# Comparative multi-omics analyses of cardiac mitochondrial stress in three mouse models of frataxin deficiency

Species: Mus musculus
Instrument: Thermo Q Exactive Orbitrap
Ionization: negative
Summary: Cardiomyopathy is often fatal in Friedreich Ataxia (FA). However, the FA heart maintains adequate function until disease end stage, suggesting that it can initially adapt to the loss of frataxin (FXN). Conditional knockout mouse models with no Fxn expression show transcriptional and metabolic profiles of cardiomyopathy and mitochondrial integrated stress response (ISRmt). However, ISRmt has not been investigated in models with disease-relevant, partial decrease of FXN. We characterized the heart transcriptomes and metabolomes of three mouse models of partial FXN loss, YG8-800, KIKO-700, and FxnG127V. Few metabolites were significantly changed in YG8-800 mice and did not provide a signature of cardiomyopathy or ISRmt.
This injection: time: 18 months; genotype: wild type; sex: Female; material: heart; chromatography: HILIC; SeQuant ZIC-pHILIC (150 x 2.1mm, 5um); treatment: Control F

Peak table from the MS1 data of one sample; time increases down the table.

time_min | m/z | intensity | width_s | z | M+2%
11.02 | 77.127 | 3.8e4 | 7 | - | -
11.02 | 140.046 | 3.7e4 | 6 | - | -
11.04 | 688.172 | 1.3e5 | 10 | - | -
11.04 | 512.103 | 6.5e4 | 6 | - | -
11.04 | 112.015 | 5.9e4 | 28 | - | -
11.04 | 436.051 | 5.6e4 | 7 | - | -
11.04 | 818.133 | 5.0e4 | 8 | - | -
11.04 | 268.050 | 4.8e4 | 10 | - | -
11.04 | 151.061 | 4.4e4 | 6 | - | -
11.04 | 150.042 | 3.9e4 | 11 | - | -
11.04 | 443.039 | 3.4e4 | 4 | - | -
11.04 | 192.067 | 3.3e4 | 7 | - | -
11.04 | 128.031 | 3.2e4 | 10 | - | -
11.06 | 715.100 | 1.5e5 | 16 | - | -
11.06 | 556.093 | 1.1e5 | 12 | - | -
11.06 | 73.793 | 9.9e4 | 12 | - | -
11.06 | 154.026 | 4.5e4 | 24 | - | -
11.06 | 241.217 | 4.5e4 | 5 | - | -
11.06 | 73.905 | 4.4e4 | 7 | - | -
11.06 | 150.991 | 4.3e4 | 11 | - | -
11.06 | 583.141 | 3.4e4 | 10 | - | -
11.06 | 188.035 | 2.4e4 | 10 | - | -
11.08 | 77.128 | 5.4e4 | 10 | - | -
11.08 | 142.014 | 5.1e4 | 84 | - | -
11.08 | 157.062 | 4.2e4 | 75 | - | -
11.08 | 190.051 | 3.7e4 | 7 | - | -
11.08 | 168.066 | 3.0e4 | 6 | - | -
11.08 | 113.026 | 2.0e4 | 17 | - | -
11.10 | 77.015 | 1.4e5 | 11 | - | -
11.10 | 542.114 | 8.0e4 | 17 | - | -
11.10 | 356.104 | 6.0e4 | 16 | - | -
11.10 | 284.267 | 3.5e4 | 24 | - | -
11.10 | 96.967 | 2.7e4 | 8 | - | -
11.10 | 125.044 | 2.6e4 | 7 | - | -
11.12 | 633.123 | 1.4e5 | 13 | 1 | -
11.12 | 86.025 | 7.4e4 | 95 | - | -
11.12 | 159.102 | 4.1e4 | 32 | - | -
11.12 | 128.046 | 2.8e4 | 18 | - | -
11.14 | 78.958 | 1.6e5 | 14 | - | -
11.14 | 78.957 | 1.1e5 | 14 | - | -
11.14 | 401.130 | 5.0e4 | 17 | - | -
11.14 | 504.045 | 4.7e4 | 16 | - | -
11.14 | 115.051 | 4.5e4 | 6 | - | -
11.14 | 345.177 | 2.9e4 | 11 | - | -
11.14 | 148.015 | 2.7e4 | 7 | - | -
11.14 | 88.005 | 1.7e4 | 8 | - | -
11.16 | 346.228 | 7.8e4 | 17 | - | -
11.16 | 179.997 | 5.8e4 | 22 | - | -
11.16 | 250.145 | 4.4e4 | 68 | - | -
11.16 | 253.093 | 3.0e4 | 14 | - | -
11.16 | 206.046 | 2.4e4 | 12 | - | -
11.18 | 876.184 | 1.1e5 | 10 | 1 | -
11.18 | 78.959 | 6.8e4 | 12 | - | -
11.18 | 249.055 | 6.0e4 | 18 | - | -
11.18 | 420.549 | 5.9e4 | 16 | - | -
11.18 | 155.035 | 5.5e4 | 122 | - | -
11.18 | 332.045 | 3.8e4 | 17 | - | -
11.18 | 147.066 | 2.9e4 | 18 | - | -
11.18 | 129.032 | 2.1e4 | 7 | - | -
11.20 | 220.032 | 4.9e4 | 16 | - | -
11.20 | 218.006 | 3.6e4 | 18 | - | -
11.20 | 122.985 | 2.8e4 | 10 | - | -
11.20 | 213.149 | 2.5e4 | 22 | - | -
11.22 | 724.176 | 6.4e4 | 11 | - | -
11.22 | 88.012 | 3.4e4 | 125 | - | -
11.22 | 112.047 | 2.6e4 | 13 | - | -
11.22 | 198.077 | 2.1e4 | 11 | - | -
11.24 | 341.109 | 8.5e4 | 22 | - | -
11.24 | 221.067 | 4.1e4 | 22 | - | -
11.24 | 156.991 | 3.6e4 | 13 | - | -
11.24 | 148.040 | 2.8e4 | 17 | - | -
11.24 | 72.573 | 2.6e4 | 11 | - | -
11.24 | 297.076 | 2.0e4 | 5 | - | -
11.24 | 211.134 | 1.8e4 | 11 | - | -
11.26 | 489.142 | 7.1e4 | 11 | - | -
11.26 | 72.574 | 6.4e4 | 10 | - | -
11.26 | 119.025 | 3.3e4 | 17 | - | -
11.26 | 229.067 | 2.8e4 | 7 | - | -
11.26 | 111.028 | 2.6e4 | 47 | - | -
11.26 | 120.035 | 1.8e4 | 8 | - | -
11.28 | 836.204 | 5.2e4 | 8 | - | -
11.28 | 121.040 | 5.0e4 | 11 | - | -
11.28 | 297.022 | 3.4e4 | 15 | - | -
11.28 | 157.025 | 2.3e4 | 10 | - | -
11.28 | 190.026 | 2.2e4 | 16 | - | -
11.28 | 276.109 | 1.8e4 | 10 | - | -
11.30 | 306.092 | 9.6e4 | 12 | - | -
11.30 | 233.030 | 2.8e4 | 18 | - | -
11.30 | 127.034 | 2.6e4 | 15 | - | -
11.30 | 182.009 | 2.5e4 | 10 | - | -
11.30 | 239.140 | 2.2e4 | 14 | - | -
11.30 | 130.061 | 2.0e4 | 20 | - | -
11.30 | 213.067 | 1.9e4 | 17 | - | -
11.30 | 160.025 | 1.8e4 | 10 | - | -
11.32 | 169.087 | 6.1e4 | 418 | - | -
11.32 | 145.087 | 5.0e4 | 49 | - | -
11.32 | 177.055 | 2.4e4 | 6 | - | -
11.32 | 177.092 | 2.3e4 | 22 | - | -
11.32 | 191.035 | 2.2e4 | 8 | - | -
11.32 | 199.134 | 2.2e4 | 13 | - | -
11.32 | 199.097 | 2.0e4 | 11 | - | -
11.34 | 272.089 | 1.2e5 | 18 | - | -
11.34 | 356.059 | 9.1e4 | 17 | - | -
11.34 | 498.103 | 8.6e4 | 13 | - | -
11.34 | 671.157 | 6.0e4 | 13 | - | -
11.34 | 76.521 | 5.6e4 | 13 | - | -
11.34 | 192.030 | 3.8e4 | 20 | - | -
11.34 | 796.225 | 3.7e4 | 9 | - | -
11.34 | 154.025 | 3.7e4 | 17 | - | -
11.34 | 173.118 | 3.6e4 | 386 | - | -
11.34 | 960.222 | 3.4e4 | 10 | - | -
11.34 | 285.022 | 3.2e4 | 8 | - | -
11.34 | 982.202 | 3.2e4 | 10 | - | -
11.34 | 164.028 | 2.8e4 | 22 | - | -
11.34 | 195.041 | 2.8e4 | 14 | - | -
11.34 | 187.010 | 2.4e4 | 18 | - | -
11.34 | 137.003 | 2.3e4 | 6 | - | -
11.34 | 145.041 | 2.2e4 | 13 | - | -
11.34 | 118.030 | 1.9e4 | 13 | - | -
11.34 | 225.061 | 1.9e4 | 12 | - | -
11.34 | 188.035 | 1.8e4 | 7 | - | -
11.36 | 643.116 | 1.5e5 | 13 | 1 | -
11.36 | 675.120 | 9.2e4 | 16 | - | -
11.36 | 318.076 | 6.2e4 | 15 | - | -
11.36 | 165.030 | 5.5e4 | 386 | - | -
11.36 | 243.098 | 5.1e4 | 16 | - | -
11.36 | 99.006 | 5.0e4 | 17 | - | -
11.36 | 150.991 | 4.7e4 | 251 | - | -
11.36 | 117.075 | 2.7e4 | 29 | - | -
11.36 | 202.026 | 2.7e4 | 20 | - | -
11.36 | 197.045 | 2.3e4 | 8 | - | -
11.36 | 205.035 | 2.2e4 | 25 | - | -
11.38 | 135.050 | 1.3e5 | 294 | - | -
11.38 | 106.005 | 1.1e5 | 148 | - | -
11.38 | 306.062 | 9.9e4 | 13 | - | -
11.38 | 406.001 | 9.8e4 | 12 | - | -
11.38 | 150.001 | 4.3e4 | 46 | - | -
11.38 | 127.998 | 4.0e4 | 31 | - | -
11.38 | 125.900 | 3.9e4 | 19 | - | -
11.38 | 101.036 | 3.7e4 | 95 | - | -
11.38 | 194.046 | 3.0e4 | 12 | - | -
11.38 | 175.051 | 2.7e4 | 18 | - | -
11.38 | 226.072 | 2.0e4 | 10 | - | -
11.38 | 144.981 | 1.9e4 | 8 | - | -
11.40 | 635.142 | 1.1e5 | 11 | - | -
11.40 | 631.176 | 5.5e4 | 10 | - | -
11.40 | 174.017 | 5.2e4 | 10 | - | -
11.40 | 404.055 | 4.1e4 | 24 | - | -
11.40 | 135.056 | 3.0e4 | 31 | - | -
11.40 | 185.154 | 2.3e4 | 15 | - | -
11.42 | 475.112 | 8.4e4 | 10 | - | -
11.42 | 488.162 | 7.7e4 | 6 | - | -
11.42 | 423.030 | 6.4e4 | 28 | - | -
11.42 | 329.112 | 6.1e4 | 8 | - | -
11.42 | 503.112 | 5.5e4 | 5 | - | -
11.42 | 257.176 | 4.5e4 | 17 | - | -
11.42 | 321.087 | 4.2e4 | 14 | - | -
11.42 | 281.027 | 4.0e4 | 11 | - | -
11.42 | 676.123 | 2.7e4 | 8 | - | -
11.44 | 268.086 | 7.9e4 | 11 | - | -
11.44 | 171.139 | 6.4e4 | 91 | - | -
11.44 | 491.076 | 5.6e4 | 7 | - | -
11.44 | 497.093 | 5.6e4 | 7 | - | -
11.44 | 129.092 | 5.4e4 | 115 | - | -
11.44 | 338.066 | 4.8e4 | 10 | - | -
11.44 | 247.093 | 3.4e4 | 11 | - | -
11.44 | 611.161 | 3.3e4 | 7 | - | -
11.44 | 334.125 | 2.9e4 | 12 | - | -
11.44 | 274.105 | 2.9e4 | 6 | - | -
11.44 | 558.064 | 2.6e4 | 6 | - | -
11.46 | 515.090 | 1.4e5 | 13 | 1 | -
11.46 | 193.035 | 8.5e4 | 19 | - | -
11.46 | 267.065 | 8.4e4 | 18 | - | -
11.46 | 134.025 | 6.5e4 | 416 | - | -
11.46 | 478.099 | 5.2e4 | 11 | - | -
11.46 | 507.122 | 4.7e4 | 5 | - | -
11.46 | 181.025 | 4.4e4 | 49 | - | -
11.46 | 335.065 | 3.9e4 | 8 | - | -
11.46 | 280.103 | 3.5e4 | 5 | - | -
11.46 | 128.010 | 3.1e4 | 17 | - | -
11.48 | 244.014 | 1.1e5 | 17 | - | -
11.48 | 128.031 | 1.0e5 | 19 | - | -
11.48 | 108.045 | 8.9e4 | 94 | - | -
11.48 | 87.045 | 7.3e4 | 19 | - | -
11.48 | 413.080 | 7.2e4 | 12 | - | -
11.48 | 89.021 | 5.9e4 | 17 | - | -
11.48 | 185.118 | 5.1e4 | 366 | - | -
11.48 | 228.036 | 4.7e4 | 14 | - | -
11.48 | 484.116 | 3.3e4 | 10 | - | -
11.48 | 494.112 | 3.3e4 | 11 | - | -
11.48 | 211.001 | 2.8e4 | 11 | - | -
11.50 | 304.079 | 1.3e5 | 13 | - | -
11.50 | 152.002 | 6.4e4 | 13 | - | -
11.50 | 633.122 | 5.6e4 | 14 | - | -
11.50 | 343.091 | 4.2e4 | 12 | - | -
11.50 | 204.004 | 3.8e4 | 12 | - | -
11.50 | 615.125 | 3.6e4 | 7 | - | -
11.50 | 151.998 | 3.2e4 | 85 | - | -
11.50 | 337.051 | 1.7e4 | 8 | - | -
11.52 | 228.049 | 1.5e5 | 17 | - | -
